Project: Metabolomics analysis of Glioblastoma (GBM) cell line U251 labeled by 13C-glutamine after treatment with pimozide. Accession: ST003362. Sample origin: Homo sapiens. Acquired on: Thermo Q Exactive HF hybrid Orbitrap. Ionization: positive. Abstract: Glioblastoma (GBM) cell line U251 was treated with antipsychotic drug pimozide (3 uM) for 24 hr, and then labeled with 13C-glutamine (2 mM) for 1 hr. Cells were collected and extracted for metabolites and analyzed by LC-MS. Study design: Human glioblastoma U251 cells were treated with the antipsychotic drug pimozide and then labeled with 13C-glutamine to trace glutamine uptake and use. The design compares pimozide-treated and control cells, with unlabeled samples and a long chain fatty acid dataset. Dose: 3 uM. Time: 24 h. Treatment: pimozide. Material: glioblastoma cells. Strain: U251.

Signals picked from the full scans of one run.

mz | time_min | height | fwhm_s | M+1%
428.248 | 4.75 | 1.9e5 | 15 | -
701.556 | 4.75 | 6.8e5 | 1 | 49
522.322 | 4.75 | 2.2e5 | 1 | 35
352.196 | 4.75 | 4.3e5 | 14 | -
278.159 | 4.76 | 3.5e5 | 15 | -
675.539 | 4.76 | 4.4e5 | 2 | 40
434.339 | 4.77 | 2.1e5 | 1 | 28
331.204 | 4.77 | 1.2e6 | 2 | 24
136.062 | 4.77 | 7.0e5 | 2 | 7
246.169 | 4.77 | 2.7e5 | 7 | -
292.175 | 4.77 | 2.3e5 | 16 | -
61.040 | 4.77 | 7.3e5 | 3 | -
176.074 | 4.77 | 2.4e5 | 3 | -
282.279 | 4.77 | 2.0e5 | 15 | -
63.673 | 4.77 | 1.7e5 | 1 | -
132.077 | 4.78 | 2.8e5 | 3 | -
98.984 | 4.79 | 2.8e5 | 1 | -
299.161 | 4.79 | 2.5e5 | 1 | -
211.109 | 4.79 | 2.3e5 | 1 | -
359.167 | 4.79 | 1.6e5 | 3 | -
194.048 | 4.79 | 3.1e5 | 1 | -
508.375 | 4.80 | 3.9e5 | 2 | -
181.122 | 4.80 | 1.8e5 | 73 | -
149.023 | 4.80 | 3.1e5 | 3 | -
334.185 | 4.80 | 2.6e5 | 39 | -
344.058 | 4.80 | 2.6e5 | 3 | -
493.147 | 4.80 | 1.9e5 | 2 | -
90.055 | 4.80 | 7.7e5 | 2 | -
344.227 | 4.80 | 2.7e5 | 1 | -
483.191 | 4.81 | 1.2e6 | 2 | 17
278.171 | 4.81 | 8.0e5 | 1 | -
219.194 | 4.81 | 5.7e5 | 1 | -
221.046 | 4.81 | 4.3e5 | 1 | -
124.075 | 4.81 | 3.4e5 | 2 | -
578.416 | 4.81 | 1.8e5 | 2 | -
98.024 | 4.81 | 3.8e5 | 2 | -
151.096 | 4.81 | 3.0e5 | 33 | -
480.344 | 4.81 | 4.3e5 | 1 | -
174.112 | 4.81 | 4.0e5 | 2 | -
185.100 | 4.81 | 2.5e5 | 2 | -
324.201 | 4.82 | 3.2e5 | 19 | -
172.133 | 4.82 | 3.2e5 | 59 | -
550.386 | 4.82 | 9.9e5 | 2 | 34
195.122 | 4.82 | 3.3e5 | 15 | -
388.254 | 4.82 | 2.2e5 | 41 | -
109.101 | 4.82 | 2.2e5 | 59 | -
572.368 | 4.82 | 2.1e5 | 2 | -
327.146 | 4.83 | 2.7e5 | 4 | -
304.166 | 4.83 | 2.4e5 | 1 | -
264.081 | 4.83 | 2.0e5 | 1 | -
415.192 | 4.83 | 2.0e5 | 6 | -
227.127 | 4.83 | 1.6e5 | 29 | -
97.039 | 4.83 | 1.8e5 | 58 | -
477.230 | 4.83 | 1.7e5 | 4 | -
250.093 | 4.83 | 8.3e5 | 2 | 10
544.338 | 4.83 | 4.2e5 | 2 | 28
546.353 | 4.83 | 3.4e5 | 2 | 29
419.190 | 4.83 | 2.9e5 | 2 | 21
121.039 | 4.83 | 2.6e5 | 5 | -
548.371 | 4.83 | 2.3e5 | 2 | 33
454.263 | 4.83 | 1.9e5 | 15 | -
344.058 | 4.83 | 1.9e5 | 9 | -
536.371 | 4.83 | 1.7e5 | 1 | -
432.281 | 4.83 | 1.7e5 | 57 | -
139.050 | 4.84 | 2.8e5 | 5 | -
510.391 | 4.85 | 4.4e5 | 2 | 29
558.316 | 4.85 | 3.4e5 | 2 | 41
508.375 | 4.85 | 4.2e5 | 2 | 32
510.354 | 4.85 | 2.9e5 | 2 | 26
344.181 | 4.85 | 1.7e5 | 2 | -
520.338 | 4.85 | 2.3e5 | 3 | 30
554.284 | 4.85 | 1.9e5 | 2 | 33
176.074 | 4.86 | 5.2e5 | 5 | -
530.287 | 4.86 | 4.7e5 | 2 | 31
282.279 | 4.86 | 4.6e5 | 4 | 19
518.322 | 4.86 | 3.0e5 | 2 | 29
282.119 | 4.87 | 3.6e5 | 3 | -
482.359 | 4.87 | 7.5e5 | 2 | 26
494.324 | 4.87 | 9.0e5 | 2 | 28
298.273 | 4.88 | 2.3e5 | 3 | 21
302.305 | 4.88 | 2.1e5 | 2 | -
254.102 | 4.89 | 5.1e5 | 2 | 12
468.309 | 4.90 | 4.9e5 | 2 | 26
144.065 | 4.91 | 1.8e5 | 3 | -
158.081 | 4.92 | 3.0e5 | 2 | -
147.076 | 4.92 | 3.7e5 | 2 | -
169.058 | 4.92 | 3.2e5 | 2 | -
511.302 | 4.93 | 3.6e5 | 2 | 39
129.066 | 4.93 | 2.9e5 | 2 | -
232.154 | 4.94 | 9.6e5 | 9 | -
234.160 | 4.94 | 3.1e5 | 7 | -
246.126 | 4.94 | 2.5e5 | 8 | -
232.080 | 4.94 | 2.0e5 | 2 | -
210.098 | 4.94 | 1.7e5 | 2 | -
264.088 | 4.95 | 2.1e5 | 3 | -
191.048 | 4.95 | 2.0e5 | 2 | -
200.091 | 4.97 | 7.5e5 | 2 | 10
240.084 | 4.97 | 5.1e5 | 2 | 9
466.328 | 4.97 | 3.0e5 | 2 | 26
218.102 | 4.98 | 1.9e5 | 3 | -
